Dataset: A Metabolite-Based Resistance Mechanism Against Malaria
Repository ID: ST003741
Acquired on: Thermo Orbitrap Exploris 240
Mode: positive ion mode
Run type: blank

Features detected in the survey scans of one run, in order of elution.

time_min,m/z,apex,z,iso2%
1.37,445.2871,1.2e4,-,-
1.37,178.0352,1.1e4,-,-
1.37,434.2740,9.4e3,-,-
1.39,332.1380,8.2e4,-,-
1.39,476.3056,8.1e4,1,-
1.39,512.4147,5.9e4,1,-
1.39,439.3815,3.7e4,-,-
1.39,710.5168,3.6e4,-,-
1.39,281.2946,3.6e4,-,-
1.39,614.4824,3.5e4,1,-
1.39,265.1642,2.9e4,-,-
1.39,209.1380,2.9e4,-,-
1.39,368.2636,2.7e4,-,-
1.39,364.2324,2.3e4,-,-
1.39,466.4093,2.1e4,-,-
1.39,361.3651,2.0e4,-,-
1.39,366.2479,1.9e4,-,-
1.39,288.1801,1.8e4,-,-
1.39,297.2895,1.7e4,-,-
1.39,440.3573,1.5e4,-,-
1.39,223.2165,1.4e4,-,-
1.39,480.4248,1.4e4,-,-
1.39,304.2113,1.4e4,-,-
1.39,356.2638,1.3e4,-,-
1.39,237.2321,1.3e4,-,-
1.39,416.2644,1.3e4,-,-
1.39,268.2114,1.2e4,-,-
1.39,396.3311,1.2e4,-,-
1.39,368.2274,1.1e4,-,-
1.39,373.3054,1.1e4,-,-
1.39,284.2943,1.1e4,-,-
1.39,320.2942,9.9e3,-,-
1.40,146.9801,1.0e5,-,-
1.40,253.2634,9.8e4,1,-
1.40,228.2681,8.3e4,1,-
1.40,327.2008,5.9e4,-,-
1.40,372.2584,5.2e4,-,-
1.40,256.2995,4.4e4,-,-
1.40,352.2323,3.9e4,-,-
1.40,564.3579,3.9e4,-,-
1.40,372.2390,3.8e4,-,-
1.40,226.1798,3.3e4,-,-
1.40,354.2287,3.2e4,-,-
1.40,338.2531,3.2e4,-,-
1.40,195.1851,2.9e4,-,-
1.40,600.4669,2.9e4,-,-
1.40,448.3624,2.8e4,-,-
1.40,354.2479,2.4e4,-,-
1.40,392.2636,2.1e4,-,-
1.40,376.2324,2.0e4,-,-
1.40,426.3054,1.9e4,-,-
1.40,658.5080,1.9e4,-,-
1.40,502.3471,1.8e4,-,-
1.40,336.2375,1.2e4,-,-
1.42,122.0710,1.1e5,-,-
1.42,115.0863,8.7e4,-,-
1.42,214.2526,6.6e4,-,-
1.42,520.3317,6.1e4,1,-
1.42,321.1303,4.9e4,-,-
1.42,101.0343,4.8e4,-,-
1.42,326.3774,4.6e4,-,-
1.42,192.1240,4.2e4,-,-
1.42,332.3170,4.2e4,-,-
1.42,269.2582,3.9e4,-,-
1.42,305.1564,3.9e4,-,-
1.42,102.0911,3.8e4,-,-
1.42,181.1696,3.8e4,-,-
1.42,165.1132,3.6e4,-,-
1.42,663.4522,3.6e4,1,-
1.42,296.2062,3.6e4,-,-
1.42,422.3833,3.4e4,-,-
1.42,318.1904,3.4e4,-,-
1.42,326.1975,3.2e4,-,-
1.42,136.0866,3.2e4,-,-
1.42,190.1083,2.9e4,-,-
1.42,158.0921,2.6e4,-,-
1.42,608.3839,2.6e4,-,-
1.42,527.4337,2.6e4,-,-
1.42,423.2744,2.4e4,-,-
1.42,354.2843,2.3e4,-,-
1.42,360.2373,2.2e4,-,-
1.42,469.3919,2.1e4,-,-
1.42,332.2063,2.1e4,-,-
1.42,91.0525,2.1e4,-,-
1.42,154.0972,2.0e4,-,-
1.42,652.4100,2.0e4,-,-
1.42,352.3203,2.0e4,-,-
1.42,436.3988,2.0e4,-,-
1.42,152.0815,2.0e4,-,-
1.42,267.1797,1.9e4,-,-
1.42,293.1953,1.9e4,-,-
1.42,254.1958,1.8e4,-,-
1.42,209.2008,1.7e4,-,-
1.42,370.2791,1.7e4,-,-
1.42,139.0975,1.7e4,-,-
1.42,557.4442,1.7e4,-,-
1.42,176.0927,1.6e4,-,-
1.42,255.2062,1.5e4,-,-
1.42,326.2167,1.5e4,-,-
1.42,382.2792,1.5e4,-,-
1.42,406.2427,1.4e4,-,-
1.42,298.2217,1.3e4,-,-
1.42,360.2010,1.2e4,-,-
1.42,378.2479,1.2e4,-,-
1.42,466.3730,1.2e4,-,-
1.42,360.2737,1.2e4,-,-
1.42,418.2430,1.1e4,-,-
1.42,416.2844,1.0e4,-,-
1.43,424.3626,9.8e4,-,-
1.43,68.0493,8.8e4,-,-
1.43,127.0863,8.3e4,-,-
1.43,95.0601,7.5e4,-,-
1.43,163.0975,6.9e4,-,-
1.43,86.0728,6.7e4,-,-
1.43,332.2961,6.0e4,-,-
1.43,99.0914,6.0e4,-,-
1.43,119.0812,6.0e4,-,-
1.43,109.0758,5.2e4,-,-
1.43,125.0707,5.2e4,-,-
1.43,327.2166,5.1e4,-,-
1.43,71.0602,5.0e4,-,-
1.43,300.1820,5.0e4,-,-
1.43,210.1095,4.9e4,-,-
1.43,141.9583,4.7e4,-,-
1.43,96.0679,4.6e4,-,-
1.43,101.1070,4.3e4,-,-
1.43,72.0442,4.0e4,-,-
1.43,72.0680,3.7e4,-,-
1.43,178.1084,3.3e4,-,-
1.43,296.1697,3.1e4,-,-
1.43,310.2024,3.1e4,-,-
1.43,137.0819,3.1e4,-,-
1.43,681.4821,2.8e4,-,-
1.43,138.1023,2.8e4,-,-
1.43,96.0554,2.8e4,-,-
1.43,230.2474,2.7e4,-,-
1.43,167.1287,2.6e4,-,-
1.43,628.4979,2.6e4,-,-
1.43,130.0972,2.4e4,-,-
1.43,571.4599,2.3e4,-,-
1.43,166.0971,2.3e4,-,-
1.43,524.3599,2.3e4,-,-
1.43,141.0656,2.2e4,-,-
1.43,115.0499,2.2e4,-,-
1.43,148.0866,2.2e4,-,-
1.43,404.2635,2.2e4,-,-
1.43,362.2167,2.1e4,-,-
1.43,348.2375,2.1e4,-,-
1.43,139.0863,2.1e4,-,-
1.43,155.1176,1.8e4,-,-
1.43,252.1882,1.7e4,-,-
1.43,685.2021,1.5e4,-,-
1.43,180.1241,1.3e4,-,-
1.43,138.0659,1.2e4,-,-
1.43,702.5345,1.2e4,-,-
1.43,444.3311,1.2e4,-,-
1.43,222.0977,1.1e4,-,-
1.43,394.3444,1.1e4,-,-
1.45,182.1899,6.7e4,-,-
1.45,179.0924,4.7e4,-,-
1.45,176.1052,3.5e4,-,-
1.45,167.0924,3.2e4,-,-
1.45,584.4721,2.5e4,-,-
1.45,332.3417,1.9e4,-,-
1.45,197.1029,1.9e4,-,-
1.45,422.3468,1.7e4,-,-
1.45,352.3052,1.6e4,-,-
1.45,161.0818,1.6e4,-,-
1.45,696.4362,1.3e4,-,-
1.45,500.3781,1.2e4,-,-
1.45,120.0554,1.2e4,-,-
1.46,217.1041,7.8e4,-,-
1.46,452.3937,6.6e4,-,-
1.46,556.4408,4.5e4,-,-
1.46,233.0781,4.1e4,-,-
1.46,177.1117,3.8e4,-,-
1.46,540.4460,3.7e4,1,-
1.46,170.0921,2.8e4,-,-
1.46,143.0812,2.7e4,-,-
1.46,168.0764,2.1e4,-,-
1.46,644.4930,2.1e4,-,-
1.46,312.2376,1.9e4,-,-
1.46,480.3521,1.5e4,-,-
1.46,174.0896,1.2e4,-,-
1.46,236.1134,1.2e4,-,-
1.48,298.1854,5.1e4,-,-
1.48,283.1904,2.9e4,-,-
1.48,395.3557,2.3e4,-,-
1.48,421.2901,1.9e4,-,-
1.48,288.0836,1.7e4,-,-
1.48,172.1151,1.6e4,-,-
1.48,452.3572,1.4e4,-,-
1.50,156.0764,9.5e4,-,-
1.50,149.0819,5.5e4,-,-
1.50,100.0628,3.8e4,-,-
1.50,268.1750,2.5e4,-,-
1.50,483.4075,2.5e4,-,-
1.50,84.0554,2.4e4,-,-
1.50,238.1433,2.3e4,-,-
1.50,188.9572,2.0e4,-,-
